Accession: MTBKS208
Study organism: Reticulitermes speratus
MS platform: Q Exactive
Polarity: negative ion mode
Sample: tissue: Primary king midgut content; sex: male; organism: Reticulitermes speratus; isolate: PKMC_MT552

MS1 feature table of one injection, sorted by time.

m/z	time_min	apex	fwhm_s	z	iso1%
890.4694	35.53	5.2e4	15	1	64
894.4879	35.57	1.9e5	15	1	34
878.5128	35.57	1.2e5	15	1	38
800.4966	35.57	9.8e4	15	1	40
887.4697	35.57	9.2e4	15	1	81
940.4822	35.57	8.6e4	15	1	51
933.4661	35.57	8.0e4	15	1	45
910.4617	35.57	7.9e4	15	-	-
956.4570	35.57	7.0e4	15	1	69
790.5836	35.57	6.6e4	9	-	-
816.4706	35.57	6.3e4	15	1	52
778.5825	35.57	5.9e4	13	-	-
581.5257	35.61	1.0e5	13	-	-
626.5362	35.67	1.2e5	15	1	39
766.5390	35.67	1.0e5	11	1	55
849.5861	35.78	8.6e4	15	1	58
818.5914	35.81	2.0e5	12	1	42
801.6124	35.81	4.6e4	10	-	-
730.5392	35.85	2.4e5	14	1	40
894.6310	35.92	4.9e4	22	-	-
616.5075	35.98	4.7e4	13	-	-
626.5363	36.04	1.2e5	11	1	42
715.5758	36.04	4.5e4	50	-	-
756.5549	36.07	5.5e4	13	-	-
730.5391	36.29	2.3e5	11	1	42
700.5287	36.32	1.0e5	31	1	52
792.5993	36.50	9.7e4	11	1	53
726.5445	36.57	9.3e4	11	-	-
610.5413	36.62	6.4e4	16	-	-
750.5444	36.65	9.5e4	10	1	40
832.6068	36.79	1.0e6	14	1	53
792.5992	36.79	2.1e5	10	1	44
900.5950	36.79	1.2e5	14	1	43
916.5678	36.79	9.2e4	12	1	55
822.5780	36.79	5.4e4	10	1	51
726.5442	36.89	5.9e5	12	1	49
794.5313	36.89	7.4e4	12	1	43
744.5548	36.93	1.6e5	12	-	-
752.5597	36.96	2.2e5	10	1	51
610.5411	37.00	8.6e4	20	-	-
289.8855	37.03	4.9e4	1110	-	-
818.6148	37.10	6.0e4	16	1	56
699.5810	37.10	5.6e4	23	1	52
728.5597	37.13	4.7e5	12	1	47
796.5468	37.13	5.0e4	12	1	37
744.5545	37.23	2.8e6	10	1	50
812.5429	37.23	2.8e5	12	1	43
828.5160	37.23	2.3e5	10	1	40
874.5118	37.23	1.0e5	10	1	56
896.5043	37.23	5.6e4	10	-	-
806.6147	37.34	7.7e4	14	1	47
844.6313	37.47	1.4e5	10	1	59
248.9605	37.50	5.8e4	708	-	-
394.8919	37.74	9.5e4	620	-	-
599.5289	37.74	5.2e4	11	1	47
654.5677	37.74	4.7e4	14	1	43
609.5574	37.77	1.6e5	13	1	51
758.5707	37.77	6.4e4	18	1	45
654.5678	38.04	4.9e4	11	1	36
818.6242	38.04	4.8e4	9	1	27
728.5598	38.25	5.2e5	13	1	47
796.5478	38.25	5.3e4	13	1	45
794.6145	38.38	6.6e4	8	1	42
326.9048	38.45	9.4e4	684	-	-
730.5754	38.48	1.6e5	14	1	45
837.6207	38.52	5.4e4	22	1	61
820.6307	38.55	4.9e5	11	1	53
810.6013	38.55	5.4e4	10	1	52
846.6461	38.68	5.6e5	11	1	56
836.6172	38.68	6.5e4	11	-	-
863.6355	38.68	5.7e4	11	1	45
469.7806	38.87	4.7e4	12	-	-
304.9143	38.91	2.6e5	1732	-	-
709.5430	38.91	9.5e4	8	1	39
638.5729	38.91	6.6e4	14	1	37
756.5910	38.98	4.8e4	10	1	45
834.6466	39.01	6.9e4	12	1	49
637.5887	39.64	1.2e5	12	1	44
848.6624	39.86	1.5e5	8	1	56
410.8660	39.89	8.5e4	634	-	-
848.6621	40.09	1.1e5	14	1	65
478.8532	40.74	5.6e4	602	-	-
335.8911	40.84	5.6e4	2025	-	-
808.6222	40.88	4.8e5	14	1	48
280.9085	40.94	5.6e4	693	-	-
876.6100	40.97	5.6e4	14	1	45
348.8958	41.35	4.8e4	727	-	-
822.6380	41.60	1.4e5	12	1	56
320.8861	41.66	6.6e4	12	-	-
320.8861	42.45	5.3e4	8	-	-
264.9346	42.58	6.8e4	792	-	-
391.0315	42.85	6.5e4	1085	-	-
469.7806	43.03	1.2e5	7	-	-
557.8329	43.03	1.1e5	7	1	23
500.7843	43.03	9.3e4	9	-	-
383.8806	43.03	7.2e4	7	-	-
361.8897	43.03	6.9e4	7	-	-
367.9071	43.03	6.7e4	7	-	-
315.8928	43.03	6.4e4	11	-	-
366.9054	43.03	6.1e4	9	-	-
